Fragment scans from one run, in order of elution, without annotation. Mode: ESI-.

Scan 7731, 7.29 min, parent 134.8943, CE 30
134.867 <33>
134.894 <1000>
134.922 <8>

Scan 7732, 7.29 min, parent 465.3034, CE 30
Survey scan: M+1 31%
96.960 <71>
465.303 <1000>

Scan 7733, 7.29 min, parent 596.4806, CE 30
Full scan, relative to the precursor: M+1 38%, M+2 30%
116.928 <215>
152.995 <284>
236.084 <162>
255.232 <240>
304.260 <176>
311.296 <278>
338.154 <216>
339.158 <606>
340.155 <1000>

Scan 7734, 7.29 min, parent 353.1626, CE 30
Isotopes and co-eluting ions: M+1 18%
82.944 <71>
97.931 <26>
98.939 <101>
114.934 <406>
217.979 <28>
291.163 <65>
309.173 <187>
335.152 <35>
353.163 <1000>

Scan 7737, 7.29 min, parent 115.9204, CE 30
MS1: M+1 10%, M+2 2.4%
99.926 <41>
115.920 <1000>

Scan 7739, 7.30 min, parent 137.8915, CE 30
78.929 <6>
137.891 <1000>

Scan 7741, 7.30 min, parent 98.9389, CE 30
97.931 <10>
98.939 <1000>

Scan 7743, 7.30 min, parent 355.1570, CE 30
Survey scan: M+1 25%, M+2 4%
84.939 <239>
85.939 <188>
86.937 <211>
99.925 <101>
100.926 <62>
100.933 <291>
101.924 <67>
101.933 <234>
102.931 <277>
116.928 <944>
117.928 <965>
118.926 <978>
294.158 <68>
295.159 <335>
311.167 <116>
312.170 <213>
313.170 <1000>
339.149 <205>

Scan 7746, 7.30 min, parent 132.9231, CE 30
100.933 <228>
115.920 <1000>
132.923 <423>

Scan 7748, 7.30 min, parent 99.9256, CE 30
83.931 <36>
99.926 <1000>

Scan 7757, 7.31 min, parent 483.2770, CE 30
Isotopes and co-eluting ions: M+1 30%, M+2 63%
100.933 <1000>
101.933 <49>
255.232 <323>
483.275 <182>

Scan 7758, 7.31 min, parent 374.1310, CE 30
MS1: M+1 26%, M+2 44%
99.926 <53>
103.912 <227>
118.900 <76>
119.907 <120>
135.902 <99>
294.165 <27>
338.154 <579>
374.131 <1000>

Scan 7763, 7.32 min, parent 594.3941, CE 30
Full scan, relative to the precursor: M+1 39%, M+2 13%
99.926 <97>
255.232 <158>
338.155 <1000>
339.156 <49>
594.396 <682>

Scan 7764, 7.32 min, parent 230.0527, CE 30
57.963 <137>
67.910 <130>
75.010 <137>
100.934 <440>
101.036 <156>
102.031 <1000>
127.942 <189>
129.987 <139>
139.942 <544>
141.957 <210>
144.041 <669>
145.037 <387>
155.937 <453>
173.947 <177>
184.940 <269>
185.946 <335>

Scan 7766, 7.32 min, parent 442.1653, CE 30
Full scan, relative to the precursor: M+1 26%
98.939 <334>
100.933 <1000>
116.928 <55>
129.936 <108>
157.931 <103>
175.941 <236>
342.186 <150>
353.178 <460>
358.181 <262>
369.172 <46>
386.175 <636>
397.168 <740>
398.175 <114>

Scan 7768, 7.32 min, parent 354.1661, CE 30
84.939 <224>
99.926 <74>
100.933 <263>
114.934 <131>
116.928 <1000>
293.157 <140>
310.176 <42>
311.168 <457>
337.147 <82>
354.166 <290>

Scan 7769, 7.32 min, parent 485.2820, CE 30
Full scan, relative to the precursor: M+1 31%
53.921 <42>
86.939 <18>
99.925 <7>
100.933 <120>
101.933 <39>
102.931 <28>
116.928 <7>
130.928 <14>
255.234 <7>
256.235 <7>
417.335 <7>
429.260 <17>
453.262 <5>
485.282 <1000>

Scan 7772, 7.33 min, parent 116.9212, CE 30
99.926 <1000>

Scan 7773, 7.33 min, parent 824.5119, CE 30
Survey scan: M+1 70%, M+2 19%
496.272 <19>
824.511 <1000>

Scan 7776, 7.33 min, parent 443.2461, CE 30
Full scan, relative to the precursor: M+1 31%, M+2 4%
100.933 <1000>
101.933 <458>
116.929 <42>

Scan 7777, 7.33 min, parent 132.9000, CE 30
100.933 <224>
115.920 <1000>
132.900 <307>

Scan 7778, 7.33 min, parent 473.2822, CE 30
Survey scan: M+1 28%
61.988 <6>
115.119 <6>
158.818 <5>
405.264 <13>
429.334 <7>
473.282 <1000>

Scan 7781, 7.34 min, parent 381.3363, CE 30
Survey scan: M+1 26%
335.331 <115>
381.336 <1000>

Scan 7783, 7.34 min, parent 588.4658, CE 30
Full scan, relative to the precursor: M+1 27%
336.221 <18>
350.237 <20>
452.277 <6>
588.465 <1000>

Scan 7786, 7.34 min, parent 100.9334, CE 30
99.926 <9>
100.933 <1000>

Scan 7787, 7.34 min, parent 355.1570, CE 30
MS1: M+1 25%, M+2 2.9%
84.938 <208>
85.939 <200>
86.937 <216>
99.926 <85>
100.926 <74>
100.933 <217>
101.924 <95>
101.934 <258>
102.931 <207>
116.928 <844>
117.928 <879>
118.926 <883>
294.158 <82>
295.159 <241>
311.166 <82>
312.170 <179>
313.170 <1000>
339.148 <146>

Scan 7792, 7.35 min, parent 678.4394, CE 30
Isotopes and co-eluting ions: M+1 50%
116.928 <1000>

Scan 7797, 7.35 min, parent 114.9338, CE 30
97.931 <15>
99.926 <37>
114.934 <1000>

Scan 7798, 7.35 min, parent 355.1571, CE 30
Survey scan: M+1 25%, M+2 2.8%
84.939 <211>
85.939 <198>
86.937 <180>
99.926 <64>
100.926 <95>
100.934 <221>
101.925 <61>
101.933 <213>
102.932 <267>
116.928 <853>
117.928 <879>
118.926 <907>
176.859 <60>
267.787 <89>
295.160 <256>
312.169 <153>
313.170 <1000>
339.149 <126>

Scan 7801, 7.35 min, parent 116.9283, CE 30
99.926 <15>
116.928 <1000>

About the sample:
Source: Mus musculus
Mass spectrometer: Thermo Orbitrap Exploris 120
Preparation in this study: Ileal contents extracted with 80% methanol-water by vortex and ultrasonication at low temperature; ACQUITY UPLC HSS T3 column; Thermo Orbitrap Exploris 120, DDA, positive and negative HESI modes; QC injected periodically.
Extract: 80% methanol-water
Strain: C57BL/6J
Time: 8 weeks
Treatment: sodium fluoride (gavage)
Dose: 24 mg/kg
Material: ileal contents
Title: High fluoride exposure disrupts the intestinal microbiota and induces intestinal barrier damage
